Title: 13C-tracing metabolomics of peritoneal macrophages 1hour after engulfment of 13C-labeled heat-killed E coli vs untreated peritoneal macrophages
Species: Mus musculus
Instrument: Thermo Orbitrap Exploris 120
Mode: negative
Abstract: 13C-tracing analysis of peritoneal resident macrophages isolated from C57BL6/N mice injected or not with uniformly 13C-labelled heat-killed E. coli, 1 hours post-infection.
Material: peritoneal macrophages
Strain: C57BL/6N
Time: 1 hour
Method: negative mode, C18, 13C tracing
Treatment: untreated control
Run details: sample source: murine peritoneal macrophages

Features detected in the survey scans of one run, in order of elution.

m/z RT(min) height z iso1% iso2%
112.986 0.03 1.4e5 - - -
120.032 0.04 1.6e5 - - -
126.965 0.04 6.6e5 - - -
112.986 0.05 1.5e5 - - -
126.905 0.06 2.0e5 - - -
89.024 0.07 2.1e5 - - -
120.032 0.07 1.7e5 - - -
127.001 0.09 3.5e5 - - -
115.076 0.09 1.1e5 - - -
89.024 0.10 2.1e5 - - -
127.001 0.11 3.5e5 - - -
80.917 0.11 9.1e5 - - -
129.056 0.11 1.7e5 - - -
126.965 0.11 6.6e5 - - -
177.968 0.13 2.6e5 - - -
120.032 0.14 1.9e5 - - -
96.970 0.14 1.8e5 - - -
127.001 0.15 3.2e5 - - -
126.905 0.15 2.0e5 - - -
87.009 0.15 1.0e5 - - -
89.024 0.15 2.1e5 - - -
129.056 0.15 1.6e5 - - -
121.030 0.15 9.9e4 - - -
194.906 0.16 3.9e5 - - -
112.986 0.16 1.5e5 - - -
80.917 0.17 9.0e5 - - -
126.965 0.18 6.5e5 - - -
127.001 0.18 3.5e5 - - -
89.024 0.19 2.1e5 - - -
120.032 0.19 2.0e5 - - -
126.965 0.20 6.4e5 - - -
194.906 0.20 4.1e5 - - -
112.986 0.20 1.4e5 - - -
117.929 0.21 2.8e5 - - -
96.970 0.22 1.8e5 - - -
78.919 0.23 8.1e5 - - -
115.076 0.23 1.2e5 1 8 -
194.906 0.24 4.0e5 - - -
89.024 0.24 2.3e5 - - -
80.917 0.24 9.2e5 - - -
97.041 0.24 1.0e5 - - -
120.032 0.26 1.9e5 - - -
173.046 0.26 1.3e5 1 11 -
99.006 0.26 1.3e5 - - -
89.024 0.27 2.2e5 - - -
78.919 0.28 8.6e5 - - -
134.895 0.29 3.1e5 - - -
96.970 0.30 1.7e5 - - -
117.929 0.31 2.8e5 - - -
126.965 0.31 6.5e5 - - -
126.905 0.31 2.0e5 - - -
134.895 0.32 3.3e5 - - -
129.056 0.32 1.6e5 - - -
127.001 0.33 3.5e5 - - -
120.032 0.34 1.9e5 - - -
96.970 0.34 1.7e5 - - -
174.955 0.35 1.2e5 - - -
99.006 0.36 1.4e5 - - -
80.917 0.36 8.8e5 - - -
112.986 0.36 1.6e5 - - -
157.087 0.36 1.0e5 - - -
177.968 0.37 2.7e5 - - -
89.024 0.38 2.2e5 - - -
78.919 0.38 8.5e5 - - -
126.965 0.38 6.5e5 - - -
194.906 0.39 4.1e5 - - -
115.076 0.39 1.2e5 1 7 -
80.917 0.41 8.9e5 - - -
127.001 0.41 3.4e5 - - -
129.056 0.41 1.7e5 - - -
177.968 0.42 2.4e5 - - -
126.965 0.42 6.6e5 - - -
80.917 0.43 9.2e5 - - -
134.895 0.43 3.1e5 - - -
89.024 0.44 2.1e5 - - -
120.032 0.44 1.9e5 - - -
129.056 0.44 1.6e5 - - -
115.076 0.44 1.1e5 1 8 -
96.970 0.45 1.7e5 - - -
126.965 0.46 6.8e5 - - -
112.986 0.46 1.4e5 - - -
127.001 0.47 3.6e5 - - -
89.024 0.48 2.2e5 - - -
194.906 0.50 5.9e5 - - -
117.929 0.50 2.9e5 - - -
112.986 0.50 1.4e5 - - -
118.927 0.50 8.8e4 - - -
216.854 0.50 4.5e5 - - -
74.025 0.50 1.6e5 - - -
217.854 0.50 1.0e5 - - -
365.988 0.50 9.8e4 - - -
126.965 0.51 7.8e5 - - -
368.985 0.51 5.0e5 1 10 36
370.056 0.51 1.0e5 - - -
352.997 0.51 8.6e5 1 9 52
350.996 0.51 7.5e5 - - -
444.971 0.51 5.0e5 - - -
696.011 0.51 2.8e5 - - -
697.009 0.51 2.7e5 1 37 22
695.014 0.51 2.2e5 - - -
345.003 0.51 1.7e5 - - -
157.087 0.51 1.3e5 - - -
467.552 0.51 1.2e5 2 38 -
513.020 0.51 1.1e5 - - -
196.885 0.51 1.1e5 - - -
258.016 0.51 1.0e5 - - -
699.024 0.51 9.4e4 - - -
173.497 0.51 9.2e4 - - -
302.006 0.51 8.8e4 - - -
174.994 0.51 8.5e4 - - -
302.534 0.52 8.4e5 2 23 -
351.012 0.52 7.7e5 1 11 -
677.041 0.52 6.2e5 1 70 45
565.048 0.52 6.1e5 1 19 8
129.019 0.52 5.8e5 - - -
173.996 0.52 4.6e5 2 16 -
166.008 0.52 4.3e5 - - -
659.068 0.52 3.8e5 1 27 -
333.023 0.52 3.7e5 1 14 -
335.048 0.52 2.5e5 1 11 -
158.939 0.52 2.2e5 - - -
329.532 0.52 2.1e5 - - -
446.966 0.52 2.1e5 - - -
313.053 0.52 1.8e5 - - -
152.986 0.52 1.8e5 - - -
503.036 0.52 1.5e5 2 45 -
165.010 0.52 1.2e5 - - -
681.051 0.52 1.0e5 - - -
512.022 0.52 9.1e4 - - -
426.998 0.52 8.1e5 1 12 6
342.998 0.52 3.0e5 - - -
273.966 0.52 2.7e5 - - -
369.983 0.52 2.4e5 1 16 -
284.033 0.52 2.3e5 - - -
445.968 0.52 2.0e5 - - -
629.135 0.52 1.7e5 - - -
494.049 0.52 1.1e5 - - -
721.068 0.52 1.0e5 - - -
215.067 0.53 5.3e5 - - -
402.995 0.53 3.3e5 1 15 -
315.042 0.53 2.9e5 - - -
120.032 0.53 2.5e5 - - -
68.014 0.53 2.2e5 - - -
129.056 0.53 1.9e5 - - -
98.025 0.53 1.9e5 - - -
330.028 0.53 1.2e5 - - -
188.972 0.53 1.1e5 - - -
164.510 0.53 1.0e5 - - -
338.067 0.53 8.3e5 1 11 -
505.989 0.53 1.2e5 - - -
499.028 0.53 1.0e5 - - -
210.028 0.53 9.9e4 - - -
168.991 0.54 6.4e5 - - -
558.065 0.54 4.7e5 1 18 -
305.069 0.54 2.6e5 - - -
389.051 0.54 9.1e5 1 11 -
461.082 0.54 9.0e5 1 14 -
427.007 0.54 7.4e5 1 12 -
476.083 0.54 1.2e5 - - -
426.022 0.55 6.8e5 1 11 -
351.997 0.55 6.8e5 - - -
338.989 0.55 6.4e5 - - -
268.916 0.55 6.3e5 - - -
444.980 0.55 5.5e5 - - -
282.953 0.55 3.7e5 - - -
356.992 0.55 3.7e5 - - -
289.996 0.55 3.4e5 - - -
477.077 0.55 2.8e5 - - -
182.997 0.55 2.8e5 - - -
192.959 0.55 2.0e5 - - -
354.984 0.55 2.0e5 - - -
284.911 0.55 1.8e5 - - -
446.975 0.55 1.7e5 - - -
358.948 0.55 1.7e5 - - -
326.980 0.55 1.4e5 - - -
551.113 0.55 1.3e5 - - -
524.984 0.55 1.1e5 - - -
328.937 0.55 8.5e4 - - -
511.247 0.55 5.3e5 - - -
161.046 0.55 5.1e5 - - -
85.029 0.55 5.0e5 - - -
266.958 0.55 4.8e5 - - -
261.073 0.55 4.5e5 - - -
445.978 0.55 4.1e5 - - -
219.087 0.55 4.0e5 - - -
353.995 0.55 3.4e5 - - -
178.884 0.55 2.9e5 - - -
111.009 0.55 2.4e5 - - -
245.103 0.55 2.2e5 - - -
326.989 0.55 2.2e5 - - -
164.838 0.55 1.9e5 - - -
289.068 0.55 1.9e5 - - -
171.834 0.55 1.9e5 - - -
114.020 0.55 1.7e5 - - -
542.957 0.55 1.4e5 - - -
510.244 0.55 1.4e5 - - -
134.047 0.55 1.3e5 - - -
189.077 0.55 1.3e5 - - -
148.864 0.55 1.2e5 - - -
377.086 0.55 1.1e5 - - -
